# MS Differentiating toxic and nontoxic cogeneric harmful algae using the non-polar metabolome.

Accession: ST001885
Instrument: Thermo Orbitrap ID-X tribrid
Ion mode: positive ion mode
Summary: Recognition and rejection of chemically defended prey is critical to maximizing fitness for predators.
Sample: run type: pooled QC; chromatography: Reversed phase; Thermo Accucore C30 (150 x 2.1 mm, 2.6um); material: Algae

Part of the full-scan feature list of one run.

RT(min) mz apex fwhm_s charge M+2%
6.74 664.588 1.1e6 3 1 -
6.74 856.645 8.5e5 6 1 -
6.74 969.759 7.4e5 8 - -
6.74 1407.005 5.7e5 3 - -
6.74 1002.698 5.6e5 3 1 -
6.75 812.698 3.9e6 3 1 14
6.75 1118.787 3.6e6 3 1 25
6.75 950.802 3.2e6 4 1 -
6.75 694.719 2.2e6 4 1 -
6.75 933.737 1.4e6 2 - -
6.75 920.755 1.0e6 3 1 -
6.75 1777.355 9.3e5 4 1 69
6.75 1047.818 9.2e5 3 1 -
6.75 1122.784 8.7e5 3 1 -
6.75 1022.753 8.0e5 4 1 -
6.75 802.656 7.1e5 7 1 -
6.75 783.648 6.0e5 6 - -
6.75 898.684 5.7e5 5 - -
6.76 976.818 3.6e6 3 1 23
6.76 1382.929 1.6e6 3 1 38
6.76 846.682 6.2e5 2 1 -
6.77 887.616 2.8e6 4 1 -
6.77 881.706 2.0e6 7 1 -
6.77 925.732 1.2e6 8 - -
6.77 1004.791 8.2e5 2 1 -
6.77 1018.807 6.3e5 3 - -
6.77 938.723 6.2e5 3 - -
6.78 870.661 2.6e6 4 1 -
6.78 906.740 1.6e6 3 1 -
6.78 804.672 1.1e6 4 1 -
6.78 1332.913 1.0e6 4 1 -
6.78 1120.802 6.6e5 4 1 -
6.79 900.729 3.4e6 4 1 14
6.79 880.724 1.0e6 4 1 -
6.79 1797.303 9.8e5 2 1 -
6.79 834.652 9.0e5 4 - -
6.79 844.645 8.9e5 4 - -
6.79 1546.452 7.8e5 3 1 -
6.79 976.751 7.6e5 3 - -
6.79 953.605 6.8e5 3 - -
